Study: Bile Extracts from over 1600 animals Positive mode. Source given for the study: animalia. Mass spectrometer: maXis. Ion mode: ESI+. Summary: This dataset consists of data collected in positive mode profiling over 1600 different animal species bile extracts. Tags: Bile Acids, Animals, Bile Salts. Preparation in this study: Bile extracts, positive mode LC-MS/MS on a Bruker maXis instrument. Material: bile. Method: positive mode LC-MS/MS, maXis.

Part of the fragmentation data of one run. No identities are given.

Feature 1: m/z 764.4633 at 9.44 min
158.9654 100
226.9508 57
560.4995 31
561.4857 8
561.5181 7

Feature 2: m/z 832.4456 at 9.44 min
158.9645 39
226.9520 100
294.9330 6
560.4897 10
561.4941 7

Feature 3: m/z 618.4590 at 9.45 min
125.9961 8
241.0584 6
329.9517 5
351.9555 5
393.9686 6
414.9682 6
415.9389 6
477.9718 15
539.9265 7
539.9912 26
558.0263 8
560.4967 100
561.4993 43
562.5225 10
615.5004 17
615.6218 7
616.4847 10
616.5149 13

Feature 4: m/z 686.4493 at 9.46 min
200.9534 4
218.9198 6
226.9489 13
483.3729 4
560.4966 100
561.5042 22
562.5112 10
684.5082 4
684.6024 4

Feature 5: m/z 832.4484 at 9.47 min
158.9658 57
216.9240 6
226.9507 100
294.9363 5
560.5016 20
561.4874 7
829.6174 6

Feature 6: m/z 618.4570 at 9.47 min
135.0044 15
158.9590 8
216.9095 14
218.9138 10
226.9307 9
287.9502 13
351.9452 10
393.9652 9
475.9939 9
477.9854 18
539.9941 32
557.9977 8
560.4900 100
561.4421 18
561.4969 33
562.5187 9
615.4923 19
616.5019 15

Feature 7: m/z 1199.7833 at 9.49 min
226.9266 2
226.9573 1
299.0594 1
430.0780 1
430.9035 1
430.9374 1
760.9498 1
1197.6410 1
1197.7656 8
1199.7819 100

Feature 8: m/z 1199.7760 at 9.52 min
226.9550 2
241.0737 1
355.0601 2
362.9275 2
420.8938 1
430.9189 2
1197.7155 2
1197.7737 6
1199.7725 100

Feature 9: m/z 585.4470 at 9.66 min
135.0110 6
158.9614 8
161.0149 4
162.0452 5
175.0354 6
176.0707 13
200.9360 5
200.9576 6
216.9241 7
226.9476 14
244.9755 6
256.9584 5
324.9016 5
333.1403 5
529.3489 5
529.3915 12
583.4727 7
585.4449 100

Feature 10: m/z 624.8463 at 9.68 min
158.9619 20
200.9536 14
216.9206 34
218.9212 9
226.9502 58
294.9439 6
393.9731 5
421.2201 8
475.9763 7
540.0164 16
558.0127 5
560.4973 5
622.0289 100
623.0358 28

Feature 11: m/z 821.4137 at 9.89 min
158.9655 5
216.9129 5
218.9230 4
226.9525 11
685.4351 100
686.4460 46
687.4431 11

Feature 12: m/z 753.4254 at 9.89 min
158.9643 6
216.9272 6
218.9191 7
226.9482 10
607.3705 5
615.4244 6
615.5002 19
616.4393 6
616.4984 24
685.2775 6
685.3253 11
685.4355 100
686.3518 9
686.4354 51
687.4445 9

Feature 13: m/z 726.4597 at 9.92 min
588.5295 7
685.4315 100
686.4363 45
687.4417 11

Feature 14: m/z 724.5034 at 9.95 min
588.5271 29
589.5324 12
685.4305 100
686.4349 33
687.4383 5

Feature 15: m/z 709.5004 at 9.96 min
184.0695 9
226.9530 20
270.9768 9
495.2575 36
496.2733 17
551.2721 10
551.3312 36
552.3382 16
588.5255 10
588.5536 15
607.3464 13
608.3801 16
641.4965 100
642.5054 40
643.5316 16
663.3961 14
663.4542 18
664.4666 12

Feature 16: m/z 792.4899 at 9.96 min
156.9958 5
158.9642 90
216.9217 13
218.9249 6
226.9500 100
292.9732 6
384.8680 4
588.5270 37
589.5357 19
590.5077 6
615.4777 5

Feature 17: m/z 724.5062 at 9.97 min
588.5288 32
589.5338 12
685.4339 100
686.4377 36
687.4451 7

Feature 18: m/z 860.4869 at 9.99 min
158.9644 33
198.1308 8
226.9524 100
294.9362 7
588.4507 8
588.5232 12
589.5262 6
857.6927 5

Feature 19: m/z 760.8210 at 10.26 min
158.9652 20
184.0722 36
200.9549 6
216.8883 7
216.9188 24
218.9173 13
219.0069 5
226.9515 100
227.9556 4
228.9567 4
284.9064 5
294.9324 11
352.9021 15
354.8921 9
362.9272 13
420.8751 12
421.2332 9
758.5361 5

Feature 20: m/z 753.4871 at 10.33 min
134.9984 6
158.9634 5
216.9195 7
226.9524 17
362.9251 5
369.3727 4
617.3873 8
617.4296 11
617.5070 100
618.4613 15
618.5127 28
619.5143 15
686.4496 6
694.4902 5

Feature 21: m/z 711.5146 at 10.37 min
158.9605 6
176.0653 6
200.9477 13
216.9167 6
226.9476 27
243.9378 7
310.9901 5
327.2225 7
437.1957 7
643.3655 6
643.4293 19
643.5153 100
644.4382 13
644.5173 40
645.4186 6
645.5132 26

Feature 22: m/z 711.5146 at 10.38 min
118.0846 5
120.0911 6
158.9645 12
167.0142 6
200.9504 8
213.1482 5
226.9503 9
327.2272 6
507.7253 5
643.4202 13
643.5229 100
644.4635 6
644.5337 30
645.4989 12
645.5367 10
694.6323 6

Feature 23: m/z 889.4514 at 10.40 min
134.9766 5
158.8837 4
158.9666 37
159.9594 4
185.1045 5
216.9211 13
218.9220 6
226.9529 100
227.9595 8
270.9812 5
294.9303 10
336.9174 4
350.2377 4
413.9220 4
488.7960 4

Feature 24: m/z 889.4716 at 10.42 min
158.9417 5
158.9659 30
200.9554 6
216.9204 10
226.8895 5
226.9480 100
227.9605 5
294.9387 10
412.8399 6

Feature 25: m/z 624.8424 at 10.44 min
125.9883 4
158.9601 14
216.9150 12
226.9507 31
245.9488 4
413.9716 7
415.9377 4
415.9709 5
421.2104 8
455.9948 4
457.9599 6
475.9921 7
477.9991 6
539.9987 19
558.0174 7
622.0248 100
622.9913 11
623.0323 9

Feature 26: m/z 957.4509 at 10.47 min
135.0018 5
158.9674 40
200.9487 5
216.9229 8
218.9206 4
226.9523 100
270.9717 6
294.9159 6
294.9376 8
342.0437 6
352.8829 5
362.9222 10
394.8592 4
480.2335 5

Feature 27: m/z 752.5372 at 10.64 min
158.9620 4
226.9506 5
616.5657 100
617.4681 6
617.5665 45
618.5640 9
709.2360 4
709.3762 71
710.2473 6
710.3821 30
711.2746 5
711.3819 32
712.3879 15

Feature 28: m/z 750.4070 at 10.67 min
135.0051 7
216.9230 5
226.9531 9
270.9809 10
616.5620 82
617.5238 8
617.5699 20
618.5657 4
709.2736 9
709.3793 100
710.3795 55
711.3863 63
712.3440 12
712.3915 12
713.3855 5
750.4005 4

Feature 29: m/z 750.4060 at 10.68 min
135.0048 6
158.9611 6
216.9232 4
226.9500 7
270.9767 9
616.4592 9
616.5622 75
617.5727 29
693.3629 7
709.2238 6
709.3799 100
710.3831 40
711.1180 4
711.2511 5
711.3771 53
712.3292 7
712.3887 16
750.4102 5

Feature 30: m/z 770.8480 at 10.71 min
158.9625 16
226.9493 100
227.9574 10
294.9355 6
362.9209 13
430.9095 5

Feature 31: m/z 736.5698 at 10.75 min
135.0032 16
148.9620 9
158.9621 20
184.0731 7
225.0690 6
226.9502 74
227.9314 6
270.9709 21
294.9341 13
298.0091 6
340.9726 6
362.9370 6
668.5876 100
669.4638 6
669.5912 47
670.4903 6
670.5926 13
734.5869 6

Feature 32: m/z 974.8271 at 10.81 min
135.0044 6
158.9406 5
158.9624 11
200.9417 4
226.8691 5
226.9539 100
227.9588 5
268.9407 5
269.9914 4
270.9447 4
270.9751 8
294.9345 10
311.0093 5
362.9242 37
430.9156 28
498.9015 13
566.8801 8
835.6078 8

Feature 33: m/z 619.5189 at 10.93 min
226.9539 44
258.9174 23
272.1491 21
280.9970 23
282.2825 21
333.9262 23
357.1292 21
393.9790 28
476.0054 33
477.9635 31
539.9602 39
540.0052 100
558.0132 36
616.5884 33
617.5176 33
617.5589 27

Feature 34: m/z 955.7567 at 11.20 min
135.0049 7
158.9663 37
200.9353 6
210.0201 6
216.9046 6
226.9221 12
226.9532 100
227.9526 7
270.9647 8
294.9158 7
342.0576 7
352.9095 7
353.1990 8
353.2446 12
478.9661 6
533.4005 11
953.7404 12
955.7433 29

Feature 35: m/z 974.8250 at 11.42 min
135.0071 6
158.9661 20
200.9527 9
226.9537 100
270.9689 6
294.8711 5
294.9444 11
362.9277 31
430.8266 8
430.9128 49
498.7567 7
498.9026 25
566.8691 10
567.0618 5
634.7823 5
634.8502 8
634.8914 5
837.6440 7

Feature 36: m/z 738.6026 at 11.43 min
158.9636 4
226.9515 8
270.9812 4
670.6129 100
671.4896 6
671.5220 5
671.6174 58
672.6180 17

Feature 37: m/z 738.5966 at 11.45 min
226.9481 6
670.4426 5
670.6098 100
671.6087 43
672.6196 12

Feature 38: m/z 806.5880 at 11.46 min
226.9516 12
670.4545 6
670.6113 100
671.4972 5
671.6134 41
672.6088 12

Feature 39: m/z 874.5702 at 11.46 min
158.9327 6
158.9644 77
226.9498 100
270.9822 8
362.9332 4
670.5540 10
670.6041 26
671.6218 10

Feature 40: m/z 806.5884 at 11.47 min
226.9514 5
670.6065 100
671.5028 4
671.6158 43
672.6126 13

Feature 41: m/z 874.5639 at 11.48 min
158.9637 75
226.9496 100
270.9744 4
670.6074 26
671.6229 8
871.7098 4

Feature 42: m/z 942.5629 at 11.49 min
158.9644 35
226.9512 100
294.9356 13
670.6039 14
671.5978 7

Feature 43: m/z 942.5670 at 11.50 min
158.9658 27
226.9516 100
294.9340 11
670.6172 11
671.6162 8

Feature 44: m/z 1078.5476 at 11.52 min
158.9639 13
226.9521 100
227.9551 5
294.9395 14
362.9270 13
430.9081 6

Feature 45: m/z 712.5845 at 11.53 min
226.9509 5
644.4559 6
644.5979 100
645.5096 6
645.5995 50
646.5620 5
646.6082 11

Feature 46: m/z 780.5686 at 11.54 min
146.9836 7
226.9508 4
644.4146 4
644.4777 5
644.5928 100
645.5939 42
646.6019 14

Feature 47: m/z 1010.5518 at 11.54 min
158.9658 32
226.9517 100
227.9568 6
294.9405 11
670.6026 6
671.5761 6

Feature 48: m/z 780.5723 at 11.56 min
146.9829 4
158.9623 7
226.9562 5
383.1892 4
644.5953 100
645.5113 8
645.6037 59
646.6182 11

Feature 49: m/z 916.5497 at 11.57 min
158.9638 32
226.9519 100
294.9423 9
644.5962 14

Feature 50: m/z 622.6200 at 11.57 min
158.9647 6
226.9534 13
252.2674 28
264.1982 4
264.2691 100
265.2135 5
265.2699 15
266.2751 4
282.2764 22
283.9721 4
351.9651 4
353.9749 4
421.2282 10
455.9774 6
475.9841 5
478.0007 13
540.0062 12

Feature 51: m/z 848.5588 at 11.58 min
135.0006 11
158.9630 86
159.9700 10
226.9516 100
299.1256 5
328.9741 6
421.2303 6
565.3143 5
644.4854 6
644.5999 39
645.3163 6
645.5868 15
710.9882 6

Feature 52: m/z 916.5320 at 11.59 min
158.9633 38
226.9520 100
294.9384 11
644.5481 5
644.6014 10
645.5942 7

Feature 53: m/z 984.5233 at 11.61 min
158.9632 25
216.9239 4
226.9501 100
227.9416 4
294.9393 11
644.5864 10
645.5969 4

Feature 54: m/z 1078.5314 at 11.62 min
158.9677 10
226.9503 100
294.9344 15
362.9212 19
420.8636 4
430.9164 13
670.6000 4

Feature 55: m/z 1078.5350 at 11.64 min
158.9660 16
226.9507 100
227.9552 6
228.9642 5
270.9838 6
294.9429 10
330.0483 4
362.9237 19
396.9112 4
430.9110 14
566.8953 9
670.6193 7

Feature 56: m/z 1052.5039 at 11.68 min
158.9657 14
226.9498 100
227.9586 5
243.9440 7
294.9364 15
362.9241 19
430.8795 5
430.9113 11
474.9326 5
913.6451 7

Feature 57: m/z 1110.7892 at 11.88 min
158.9660 15
200.9482 8
226.9500 100
270.9768 20
294.9371 29
362.9246 61
430.8020 12
430.8511 14
430.9064 67
431.9227 10
447.9057 8
498.9034 38
499.8973 12
566.8198 7
566.8920 22
634.8750 13
635.8762 7
702.8406 11

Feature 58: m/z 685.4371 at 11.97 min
158.9688 16
178.9526 5
201.1454 6
226.9338 8
226.9495 8
319.2260 100
320.1902 7
320.2332 9
336.9369 6
343.2227 6
374.9036 6
398.2401 6
615.5732 6
685.4422 29

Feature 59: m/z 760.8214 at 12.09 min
135.0056 13
158.9645 17
184.0738 48
185.0795 15
200.9306 9
200.9534 17
216.9241 51
218.9199 20
226.9527 100
227.9534 10
294.9072 12
294.9472 10
352.9046 23
354.8786 11
362.9127 15
422.9079 10
690.6315 21
691.6320 11

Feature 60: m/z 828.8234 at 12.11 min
135.0068 9
158.9639 21
200.9524 10
216.9232 50
218.9203 12
226.9523 100
227.9516 8
270.9715 6
294.9418 14
352.8426 8
352.8953 19
353.9214 8
354.8850 9
354.9794 6
420.8820 10
430.9089 15
488.8703 7
690.6371 8
